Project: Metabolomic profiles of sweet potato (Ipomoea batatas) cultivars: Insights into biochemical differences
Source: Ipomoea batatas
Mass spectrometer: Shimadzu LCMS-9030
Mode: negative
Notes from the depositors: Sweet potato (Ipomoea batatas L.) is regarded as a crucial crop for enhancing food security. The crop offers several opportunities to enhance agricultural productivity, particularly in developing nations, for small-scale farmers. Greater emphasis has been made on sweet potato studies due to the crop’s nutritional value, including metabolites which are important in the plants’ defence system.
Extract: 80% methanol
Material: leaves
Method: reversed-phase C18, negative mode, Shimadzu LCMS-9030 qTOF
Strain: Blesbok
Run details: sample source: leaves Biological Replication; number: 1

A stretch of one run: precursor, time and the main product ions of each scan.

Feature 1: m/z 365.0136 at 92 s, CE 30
medium (8-33%): [250.343]
strong (33-100%): [153.020 109.029 210.990]

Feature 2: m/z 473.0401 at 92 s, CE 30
medium (8-33%): [405.887]
strong (33-100%): [191.057 179.034 375.069]

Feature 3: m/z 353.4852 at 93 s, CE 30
weak (0-8%): [173.044 127.038 192.059 107.049 135.109 111.045 136.048]
medium (8-33%): [179.035 134.037]
strong (33-100%): [191.056 135.044]

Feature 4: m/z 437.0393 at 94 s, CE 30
strong (33-100%): [275.011 216.989 234.993 275.025]

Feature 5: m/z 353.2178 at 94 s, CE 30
weak (0-8%): [134.037 161.024 127.040]
strong (33-100%): [191.056 135.045 179.035]

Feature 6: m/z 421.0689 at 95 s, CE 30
weak (0-8%): [134.000]
medium (8-33%): [135.045 157.024]
strong (33-100%): [201.017 375.070 179.034]

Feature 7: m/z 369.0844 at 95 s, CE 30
strong (33-100%): [135.045]

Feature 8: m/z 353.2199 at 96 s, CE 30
weak (0-8%): [161.024 173.045 191.146]
medium (8-33%): [134.037]
strong (33-100%): [191.056 135.045 179.034]

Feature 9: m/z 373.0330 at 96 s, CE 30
strong (33-100%): [149.062 233.044 177.019 219.031 175.042]

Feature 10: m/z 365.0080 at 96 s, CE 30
strong (33-100%): [153.018 120.995 139.832]

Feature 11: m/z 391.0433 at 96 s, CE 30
medium (8-33%): [173.045]
strong (33-100%): [216.991]

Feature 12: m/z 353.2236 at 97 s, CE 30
weak (0-8%): [161.024 127.039]
medium (8-33%): [134.037]
strong (33-100%): [191.056 135.045 179.035]

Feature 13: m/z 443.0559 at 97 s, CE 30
strong (33-100%): [375.068 201.016 179.034]

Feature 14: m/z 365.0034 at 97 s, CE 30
strong (33-100%): [210.990]

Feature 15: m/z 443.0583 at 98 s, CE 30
medium (8-33%): [201.017]
strong (33-100%): [375.073]

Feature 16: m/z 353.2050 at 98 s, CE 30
weak (0-8%): [127.040 161.024 173.045 191.149 111.045]
medium (8-33%): [134.037]
strong (33-100%): [191.056 135.045 179.035]

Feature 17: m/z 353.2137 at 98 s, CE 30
weak (0-8%): [127.039 161.023 173.045]
medium (8-33%): [179.035 134.036]
strong (33-100%): [191.056 135.045]

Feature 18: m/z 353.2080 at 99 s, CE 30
weak (0-8%): [191.133]
medium (8-33%): [134.037]
strong (33-100%): [191.056 135.045 179.035]

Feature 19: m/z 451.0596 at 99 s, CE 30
strong (33-100%): [191.057]

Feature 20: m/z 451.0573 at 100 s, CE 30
strong (33-100%): [191.055]

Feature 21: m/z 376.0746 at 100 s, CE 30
strong (33-100%): [202.020]

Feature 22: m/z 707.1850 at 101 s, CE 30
strong (33-100%): [353.088 707.177]

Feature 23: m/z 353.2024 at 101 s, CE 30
weak (0-8%): [173.046]
medium (8-33%): [179.035 134.037]
strong (33-100%): [191.056 135.045]

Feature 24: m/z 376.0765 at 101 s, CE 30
strong (33-100%): [194.051 169.417]

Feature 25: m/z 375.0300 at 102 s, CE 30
medium (8-33%): [215.031 157.028 161.027 219.030 233.042]
strong (33-100%): [201.017 135.044 179.036]

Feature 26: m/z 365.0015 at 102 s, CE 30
strong (33-100%): [119.048]

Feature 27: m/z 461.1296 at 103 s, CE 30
strong (33-100%): [209.046]

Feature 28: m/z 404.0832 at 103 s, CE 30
strong (33-100%): [161.024]

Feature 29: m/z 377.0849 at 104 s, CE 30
medium (8-33%): [242.738]
strong (33-100%): [161.024]

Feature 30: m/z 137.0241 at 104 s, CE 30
strong (33-100%): [136.014]

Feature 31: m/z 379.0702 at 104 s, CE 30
strong (33-100%): [173.045]

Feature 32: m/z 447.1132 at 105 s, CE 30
strong (33-100%): [152.011]

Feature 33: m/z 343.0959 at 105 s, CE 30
strong (33-100%): [135.045]

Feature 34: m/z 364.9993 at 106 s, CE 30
strong (33-100%): [120.996]

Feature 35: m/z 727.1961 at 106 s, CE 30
strong (33-100%): [175.023]

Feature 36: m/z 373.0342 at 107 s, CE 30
strong (33-100%): [115.002]

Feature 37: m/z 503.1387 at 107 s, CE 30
strong (33-100%): [161.025]

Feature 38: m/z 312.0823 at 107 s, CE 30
strong (33-100%): [173.044]

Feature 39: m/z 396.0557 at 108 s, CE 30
strong (33-100%): [173.045]

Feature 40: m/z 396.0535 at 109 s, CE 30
strong (33-100%): [137.026]

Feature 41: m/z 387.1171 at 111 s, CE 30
strong (33-100%): [181.045]

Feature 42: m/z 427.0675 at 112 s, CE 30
strong (33-100%): [242.059 328.196]

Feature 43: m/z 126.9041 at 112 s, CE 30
strong (33-100%): [126.906]

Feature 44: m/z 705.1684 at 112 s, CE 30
strong (33-100%): [513.105 346.665]

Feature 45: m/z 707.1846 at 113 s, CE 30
strong (33-100%): [707.187 191.060]

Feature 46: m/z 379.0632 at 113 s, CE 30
strong (33-100%): [173.045]

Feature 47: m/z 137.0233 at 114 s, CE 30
strong (33-100%): [108.021 119.016]

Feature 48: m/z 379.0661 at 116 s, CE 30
medium (8-33%): [179.037 137.023]
strong (33-100%): [173.046]

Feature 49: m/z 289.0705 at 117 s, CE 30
strong (33-100%): [123.044]

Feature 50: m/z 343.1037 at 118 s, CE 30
strong (33-100%): [135.045]

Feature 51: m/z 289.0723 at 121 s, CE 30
strong (33-100%): [109.029]

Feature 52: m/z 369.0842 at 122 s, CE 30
strong (33-100%): [207.050]

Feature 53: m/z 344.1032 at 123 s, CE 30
strong (33-100%): [136.042]

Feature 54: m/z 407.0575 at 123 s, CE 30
strong (33-100%): [177.022 135.046]

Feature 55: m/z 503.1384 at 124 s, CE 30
strong (33-100%): [161.023]

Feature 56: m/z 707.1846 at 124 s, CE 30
strong (33-100%): [707.185 191.054]

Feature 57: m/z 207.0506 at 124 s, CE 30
strong (33-100%): [136.078]

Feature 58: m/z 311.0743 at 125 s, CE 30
strong (33-100%): [173.047 111.046]

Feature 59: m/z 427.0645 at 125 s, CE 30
medium (8-33%): [277.050 141.014]
strong (33-100%): [135.045 179.034 136.982 201.016]

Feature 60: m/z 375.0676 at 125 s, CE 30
medium (8-33%): [135.044]
strong (33-100%): [177.019]
